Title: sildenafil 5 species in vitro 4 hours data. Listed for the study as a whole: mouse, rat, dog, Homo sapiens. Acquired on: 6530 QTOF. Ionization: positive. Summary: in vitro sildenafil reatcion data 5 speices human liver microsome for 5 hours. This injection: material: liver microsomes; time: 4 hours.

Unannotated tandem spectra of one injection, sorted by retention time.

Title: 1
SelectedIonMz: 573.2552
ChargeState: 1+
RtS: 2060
ms2:
  - [143.0891, 1.4]
  - [223.1112, 1.3]
  - [227.1243, 1.5]
  - [253.1094, 2.5]
  - [263.1136, 1.8]
  - [271.1132, 3.2]
  - [291.1003, 2.2]
  - [325.1301, 2.0]
  - [326.1237, 1.5]
  - [343.1389, 27.3]
  - [344.1418, 6.6]
  - [457.2018, 1.3]
  - [485.1987, 1.7]
  - [486.2166, 1.7]
  - [501.2322, 14.4]
  - [502.2377, 3.6]
  - [503.2513, 2.8]
  - [573.2553, 100.0]

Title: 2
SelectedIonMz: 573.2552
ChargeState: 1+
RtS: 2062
ms2:
  - [111.1192, 1.3]
  - [113.0617, 2.2]
  - [158.0653, 1.4]
  - [227.1225, 1.8]
  - [239.1044, 1.5]
  - [263.1076, 2.2]
  - [271.1167, 2.7]
  - [291.0971, 2.3]
  - [325.1325, 3.5]
  - [335.1683, 1.6]
  - [343.1381, 31.9]
  - [344.1432, 5.7]
  - [345.1501, 1.4]
  - [485.1985, 2.1]
  - [486.1937, 1.4]
  - [501.2365, 14.5]
  - [502.2290, 3.6]
  - [573.2544, 100.0]

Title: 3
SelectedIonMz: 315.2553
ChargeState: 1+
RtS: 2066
ms2:
  - [105.0714, 100.0]
  - [107.0468, 9.8]
  - [107.0862, 69.3]
  - [109.1026, 20.6]
  - [118.0812, 8.3]
  - [119.0843, 52.0]
  - [121.1027, 55.9]
  - [123.1170, 24.5]
  - [125.1002, 10.0]
  - [128.0649, 9.6]
  - [131.0822, 26.8]
  - [133.1013, 21.9]
  - [137.0963, 9.2]
  - [145.0954, 7.6]
  - [146.0997, 10.6]
  - [149.1241, 11.0]
  - [197.0648, 9.7]
  - [199.1326, 7.3]

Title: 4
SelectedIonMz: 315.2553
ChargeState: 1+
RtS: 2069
ms2:
  - [105.0693, 100.0]
  - [106.0758, 23.2]
  - [107.0436, 14.3]
  - [107.0857, 95.1]
  - [108.0877, 16.0]
  - [109.1005, 53.9]
  - [115.0557, 10.7]
  - [117.0702, 40.4]
  - [119.0863, 64.4]
  - [121.1012, 49.9]
  - [131.0861, 43.1]
  - [132.0923, 11.0]
  - [134.1047, 13.0]
  - [142.0785, 12.9]
  - [144.9585, 12.2]
  - [147.1142, 23.7]
  - [194.0935, 10.7]
  - [282.3020, 11.4]

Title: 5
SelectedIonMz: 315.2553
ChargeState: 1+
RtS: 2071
ms2:
  - [105.0321, 15.6]
  - [105.0694, 92.1]
  - [106.0715, 26.0]
  - [107.0877, 100.0]
  - [109.0647, 24.1]
  - [109.1033, 84.6]
  - [115.0531, 47.1]
  - [117.0686, 53.5]
  - [119.0850, 45.3]
  - [121.1003, 25.9]
  - [129.0736, 24.9]
  - [131.0854, 47.0]
  - [133.0986, 17.2]
  - [146.1040, 16.5]
  - [147.0839, 16.1]
  - [159.1168, 15.9]
  - [160.1210, 17.3]
  - [161.0936, 26.2]

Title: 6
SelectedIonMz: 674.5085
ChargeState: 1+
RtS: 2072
ms2:
  - [101.0953, 12.8]
  - [113.0601, 3.3]
  - [115.0752, 24.7]
  - [117.0914, 100.0]
  - [118.0944, 11.6]
  - [133.0869, 9.0]
  - [175.1333, 6.2]
  - [231.1264, 6.0]
  - [243.1246, 6.3]
  - [297.1743, 3.8]
  - [298.2205, 4.0]
  - [303.1641, 3.1]
  - [343.1480, 3.1]
  - [359.2177, 39.8]
  - [360.2228, 44.3]
  - [361.2229, 8.5]
  - [362.2255, 3.0]
  - [619.3501, 3.1]

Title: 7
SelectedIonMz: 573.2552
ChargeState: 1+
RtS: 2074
ms2:
  - [123.1138, 1.3]
  - [171.1129, 1.6]
  - [179.0844, 1.2]
  - [207.1165, 1.4]
  - [223.1424, 1.3]
  - [249.1207, 1.3]
  - [253.1097, 2.7]
  - [271.1178, 4.8]
  - [276.0835, 1.4]
  - [325.1267, 5.3]
  - [343.1380, 31.2]
  - [344.1439, 5.0]
  - [345.1493, 4.3]
  - [485.2050, 1.9]
  - [501.2330, 10.9]
  - [502.2334, 3.2]
  - [503.3189, 1.5]
  - [573.2547, 100.0]

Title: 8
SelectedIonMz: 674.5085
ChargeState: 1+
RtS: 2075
ms2:
  - [101.0957, 10.9]
  - [113.0574, 5.3]
  - [115.0768, 23.7]
  - [117.0922, 100.0]
  - [121.0997, 6.7]
  - [123.0814, 6.7]
  - [128.1125, 3.9]
  - [157.1164, 4.0]
  - [173.1312, 5.7]
  - [175.1328, 8.3]
  - [227.1727, 4.0]
  - [231.1254, 4.0]
  - [241.1178, 3.7]
  - [271.1118, 4.1]
  - [347.2063, 4.0]
  - [359.2186, 21.2]
  - [360.2240, 11.1]
  - [361.2215, 12.9]

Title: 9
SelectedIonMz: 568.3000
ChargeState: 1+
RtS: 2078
ms2:
  - [100.0480, 100.0]
  - [101.0505, 8.8]
  - [105.0677, 9.2]
  - [113.0582, 8.2]
  - [115.0748, 5.2]
  - [121.0683, 4.6]
  - [123.1177, 3.5]
  - [127.0823, 4.0]
  - [133.0923, 7.0]
  - [147.0776, 3.1]
  - [161.0915, 3.5]
  - [171.0763, 5.1]
  - [183.1089, 3.0]
  - [195.1299, 3.7]
  - [269.1112, 4.2]
  - [307.1400, 3.3]
  - [325.1225, 8.5]
  - [438.3050, 4.9]

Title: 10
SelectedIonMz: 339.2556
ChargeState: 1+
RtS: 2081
ms2:
  - [103.0548, 10.2]
  - [105.0703, 100.0]
  - [107.0501, 16.8]
  - [107.0846, 41.3]
  - [109.1016, 12.6]
  - [111.0744, 12.5]
  - [115.0555, 20.1]
  - [117.0708, 47.3]
  - [118.0717, 10.9]
  - [119.0879, 19.0]
  - [121.0995, 9.5]
  - [128.0620, 14.1]
  - [129.0687, 31.3]
  - [131.0842, 49.6]
  - [132.0894, 8.6]
  - [133.1005, 10.5]
  - [145.0981, 15.9]
  - [157.1037, 10.8]

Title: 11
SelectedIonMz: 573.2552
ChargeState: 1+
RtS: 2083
ms2:
  - [109.1002, 1.2]
  - [115.0780, 1.7]
  - [140.0810, 1.4]
  - [211.1367, 1.2]
  - [253.1068, 1.9]
  - [271.1189, 4.5]
  - [272.1228, 2.1]
  - [275.1255, 1.3]
  - [325.1269, 4.0]
  - [326.1289, 1.7]
  - [343.1383, 33.3]
  - [344.1399, 9.2]
  - [345.1512, 1.9]
  - [413.1807, 1.2]
  - [501.2361, 10.9]
  - [502.2372, 3.8]
  - [503.3205, 1.2]
  - [573.2536, 100.0]

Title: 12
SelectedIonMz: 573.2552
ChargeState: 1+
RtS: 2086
ms2:
  - [105.0718, 1.5]
  - [107.0880, 1.9]
  - [109.0989, 1.6]
  - [113.0569, 1.4]
  - [161.0625, 1.1]
  - [265.1593, 1.5]
  - [271.1173, 5.9]
  - [325.1260, 4.0]
  - [343.1410, 28.8]
  - [344.1414, 6.6]
  - [345.1373, 2.3]
  - [388.7442, 2.3]
  - [413.1625, 1.1]
  - [485.1988, 1.3]
  - [501.2327, 13.3]
  - [502.2346, 3.5]
  - [503.2435, 1.4]
  - [573.2539, 100.0]

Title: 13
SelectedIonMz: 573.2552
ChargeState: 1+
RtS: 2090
ms2:
  - [101.0581, 1.5]
  - [123.0886, 1.5]
  - [153.0439, 1.1]
  - [219.0625, 1.2]
  - [253.1072, 2.1]
  - [271.1164, 5.8]
  - [272.1267, 1.6]
  - [284.2670, 2.1]
  - [325.1261, 3.5]
  - [326.1241, 1.6]
  - [343.1369, 35.4]
  - [344.1367, 6.0]
  - [485.1978, 2.5]
  - [501.2335, 15.1]
  - [502.2361, 5.8]
  - [573.2562, 100.0]

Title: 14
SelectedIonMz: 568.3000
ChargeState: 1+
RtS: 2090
ms2:
  - [100.0489, 100.0]
  - [101.0586, 13.1]
  - [104.1117, 4.4]
  - [113.0619, 9.7]
  - [125.0933, 4.3]
  - [133.0962, 3.2]
  - [145.0681, 3.2]
  - [161.0974, 4.5]
  - [173.0925, 3.4]
  - [191.1769, 4.1]
  - [199.1060, 4.7]
  - [207.1169, 3.1]
  - [215.1358, 3.5]
  - [221.1321, 4.7]
  - [245.1344, 3.1]
  - [325.1195, 5.7]

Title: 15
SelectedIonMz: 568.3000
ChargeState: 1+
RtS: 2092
ms2:
  - [100.0477, 100.0]
  - [101.0594, 21.5]
  - [105.0703, 6.1]
  - [109.0317, 3.6]
  - [109.1078, 3.8]
  - [122.1106, 4.0]
  - [125.0579, 5.2]
  - [139.0741, 3.6]
  - [147.1158, 4.0]
  - [165.1225, 4.2]
  - [167.9801, 6.9]
  - [179.1020, 5.0]
  - [231.1278, 4.5]
  - [234.1379, 4.5]
  - [283.2638, 5.8]
  - [321.1905, 3.5]
  - [325.1313, 5.9]
  - [437.2203, 4.6]

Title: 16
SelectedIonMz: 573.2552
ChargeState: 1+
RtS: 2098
ms2:
  - [105.0710, 4.0]
  - [106.0767, 1.2]
  - [131.0850, 1.7]
  - [133.0973, 2.3]
  - [149.0188, 1.5]
  - [215.1819, 1.5]
  - [253.1105, 1.3]
  - [271.1204, 6.1]
  - [325.1276, 5.0]
  - [334.1901, 1.3]
  - [343.1387, 36.9]
  - [344.1432, 6.6]
  - [345.1409, 1.8]
  - [413.0943, 1.1]
  - [485.1978, 1.7]
  - [501.2350, 12.4]
  - [502.2341, 4.4]
  - [573.2552, 100.0]

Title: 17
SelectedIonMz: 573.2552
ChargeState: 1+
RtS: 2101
ms2:
  - [101.0623, 3.6]
  - [105.0690, 1.9]
  - [123.1083, 1.4]
  - [137.1340, 1.3]
  - [253.1137, 1.3]
  - [271.1191, 3.1]
  - [272.1194, 1.9]
  - [325.1337, 2.5]
  - [326.1269, 1.2]
  - [343.1387, 29.6]
  - [344.1433, 5.1]
  - [345.1383, 1.2]
  - [456.3523, 1.1]
  - [485.2024, 2.6]
  - [501.2347, 13.7]
  - [502.2368, 5.0]
  - [531.3638, 1.4]
  - [573.2560, 100.0]

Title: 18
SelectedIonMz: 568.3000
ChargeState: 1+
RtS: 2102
ms2:
  - [100.0477, 100.0]
  - [101.0596, 24.2]
  - [105.0736, 6.0]
  - [111.0422, 7.1]
  - [124.9368, 25.0]
  - [153.0526, 6.0]
  - [167.9799, 17.1]
  - [193.1030, 4.1]
  - [223.1506, 3.8]
  - [224.1058, 4.8]
  - [229.1080, 4.0]
  - [235.1382, 5.0]
  - [249.1308, 4.1]
  - [279.2037, 3.7]
  - [287.1778, 5.5]
  - [325.1241, 4.8]
  - [509.1985, 20.5]
  - [510.2083, 8.5]

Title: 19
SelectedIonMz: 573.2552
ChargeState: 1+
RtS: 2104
ms2:
  - [105.0690, 2.0]
  - [109.1022, 1.9]
  - [123.0440, 1.1]
  - [132.0788, 1.6]
  - [157.1011, 1.1]
  - [197.1306, 1.8]
  - [253.1053, 1.3]
  - [271.1163, 5.3]
  - [289.1300, 3.8]
  - [325.1286, 2.1]
  - [343.1398, 29.2]
  - [344.1420, 6.7]
  - [424.2252, 1.5]
  - [485.1995, 2.0]
  - [501.2335, 9.0]
  - [502.2297, 3.5]
  - [503.2321, 1.5]
  - [573.2564, 100.0]

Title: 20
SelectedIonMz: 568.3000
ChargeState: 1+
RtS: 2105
ms2:
  - [100.0483, 100.0]
  - [101.0613, 11.9]
  - [105.0716, 11.8]
  - [118.0510, 3.7]
  - [123.0466, 3.7]
  - [124.9387, 5.9]
  - [125.0915, 4.0]
  - [133.0893, 8.6]
  - [146.0969, 3.8]
  - [147.0803, 4.9]
  - [163.0972, 4.0]
  - [167.9804, 5.2]
  - [182.1111, 3.2]
  - [249.1322, 3.2]
  - [257.1112, 3.3]
  - [295.2022, 3.3]
  - [325.1260, 7.1]
  - [509.2076, 12.6]

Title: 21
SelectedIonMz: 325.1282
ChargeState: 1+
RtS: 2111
ms2:
  - [105.0710, 66.5]
  - [107.0527, 20.0]
  - [107.0845, 19.4]
  - [109.1042, 26.2]
  - [115.0563, 20.1]
  - [118.0638, 24.2]
  - [119.0862, 100.0]
  - [125.9734, 30.6]
  - [127.0538, 17.6]
  - [128.0616, 64.7]
  - [130.0744, 18.9]
  - [133.0976, 25.2]
  - [143.0828, 17.0]
  - [155.0789, 32.5]
  - [169.1027, 23.5]
  - [170.1105, 18.5]
  - [177.1230, 18.3]
  - [243.1724, 20.5]

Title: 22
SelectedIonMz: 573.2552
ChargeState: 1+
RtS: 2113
ms2:
  - [105.0697, 3.2]
  - [109.1008, 1.6]
  - [113.0578, 1.5]
  - [183.1125, 1.3]
  - [235.1466, 1.5]
  - [237.1617, 1.4]
  - [253.1082, 3.4]
  - [271.1185, 6.6]
  - [289.1336, 1.7]
  - [325.1277, 7.8]
  - [343.1381, 33.4]
  - [344.1392, 5.8]
  - [345.1362, 1.4]
  - [457.2067, 1.5]
  - [485.2026, 2.1]
  - [501.2303, 13.8]
  - [502.2410, 4.6]
  - [573.2542, 100.0]

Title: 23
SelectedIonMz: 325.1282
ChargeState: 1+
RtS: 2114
ms2:
  - [105.0697, 95.7]
  - [109.0637, 32.0]
  - [109.1035, 28.5]
  - [113.0566, 26.5]
  - [119.0837, 38.0]
  - [121.1020, 49.6]
  - [128.0604, 100.0]
  - [129.0699, 41.9]
  - [133.1099, 37.5]
  - [141.0668, 33.8]
  - [142.0809, 37.5]
  - [143.0904, 35.1]
  - [155.0859, 35.0]
  - [169.0572, 27.9]
  - [169.0994, 34.4]
  - [171.1182, 26.3]
  - [227.1369, 24.9]
  - [237.1222, 25.7]

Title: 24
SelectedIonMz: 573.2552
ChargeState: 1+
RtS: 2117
ms2:
  - [105.0682, 2.1]
  - [109.1030, 3.4]
  - [119.0860, 1.1]
  - [151.1128, 1.1]
  - [161.0973, 2.1]
  - [185.0972, 2.6]
  - [251.1768, 1.3]
  - [253.1081, 5.2]
  - [271.1152, 3.6]
  - [325.1295, 5.6]
  - [343.1392, 30.1]
  - [344.1425, 6.8]
  - [429.2125, 1.2]
  - [457.1999, 1.9]
  - [485.2108, 1.5]
  - [501.2306, 10.9]
  - [502.2384, 3.6]
  - [573.2565, 100.0]

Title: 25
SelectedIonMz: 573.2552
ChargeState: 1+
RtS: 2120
ms2:
  - [109.1027, 1.8]
  - [111.0731, 1.5]
  - [195.1079, 1.3]
  - [221.1341, 1.9]
  - [247.1407, 1.5]
  - [253.1135, 1.6]
  - [271.1192, 4.9]
  - [283.2589, 1.3]
  - [308.1754, 1.2]
  - [325.1265, 3.8]
  - [343.1381, 28.9]
  - [344.1402, 5.4]
  - [345.1519, 1.8]
  - [429.2133, 1.5]
  - [485.1872, 3.4]
  - [501.2353, 11.1]
  - [502.2370, 3.6]
  - [573.2545, 100.0]

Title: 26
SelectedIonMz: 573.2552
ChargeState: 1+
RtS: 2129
ms2:
  - [109.1006, 3.4]
  - [133.0941, 1.4]
  - [171.1144, 1.3]
  - [197.1282, 2.0]
  - [215.1190, 1.2]
  - [253.1079, 1.8]
  - [267.1729, 1.8]
  - [271.1173, 4.7]
  - [325.1300, 3.4]
  - [343.1363, 29.2]
  - [344.1460, 3.6]
  - [345.1447, 2.6]
  - [455.3249, 1.3]
  - [485.1957, 1.7]
  - [501.2336, 10.7]
  - [502.2332, 4.3]
  - [529.2424, 1.2]
  - [573.2525, 100.0]

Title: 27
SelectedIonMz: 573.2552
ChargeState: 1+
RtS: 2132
ms2:
  - [100.0467, 2.9]
  - [109.1007, 2.7]
  - [141.0708, 1.1]
  - [165.1687, 1.1]
  - [197.0951, 1.3]
  - [253.1075, 2.4]
  - [271.1125, 4.0]
  - [325.1241, 4.6]
  - [338.1230, 1.1]
  - [343.1381, 34.8]
  - [344.1411, 5.3]
  - [345.1444, 1.3]
  - [458.1964, 1.1]
  - [486.1889, 1.3]
  - [501.2299, 13.7]
  - [502.2305, 3.0]
  - [503.2335, 1.4]
  - [573.2553, 100.0]

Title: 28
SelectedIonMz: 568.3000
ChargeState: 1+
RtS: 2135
ms2:
  - [100.0487, 100.0]
  - [101.0526, 11.0]
  - [104.1062, 4.0]
  - [119.0881, 6.3]
  - [124.9992, 12.7]
  - [133.0853, 4.9]
  - [143.0769, 3.0]
  - [155.0875, 3.2]
  - [177.1097, 3.3]
  - [184.0753, 98.6]
  - [185.0806, 6.1]
  - [213.1288, 3.0]
  - [223.1077, 3.2]
  - [243.1277, 3.1]
  - [251.1704, 3.6]
  - [279.1677, 3.9]
  - [283.2450, 3.0]
  - [325.1245, 4.2]

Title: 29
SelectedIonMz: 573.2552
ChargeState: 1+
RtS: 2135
ms2:
  - [109.0988, 2.0]
  - [111.0452, 1.4]
  - [145.0954, 1.3]
  - [147.0774, 1.2]
  - [159.1179, 1.6]
  - [253.1050, 3.3]
  - [271.1196, 4.1]
  - [325.1253, 4.1]
  - [326.1378, 1.2]
  - [343.1385, 30.1]
  - [344.1394, 4.5]
  - [345.1415, 1.4]
  - [455.3325, 1.3]
  - [457.1903, 1.6]
  - [485.2000, 2.2]
  - [501.2317, 12.4]
  - [502.2329, 6.1]
  - [573.2535, 100.0]

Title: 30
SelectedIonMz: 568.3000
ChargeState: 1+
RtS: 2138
ms2:
  - [100.0491, 45.1]
  - [101.0505, 4.5]
  - [104.1070, 4.0]
  - [125.0001, 12.2]
  - [184.0740, 100.0]
  - [185.0814, 7.6]
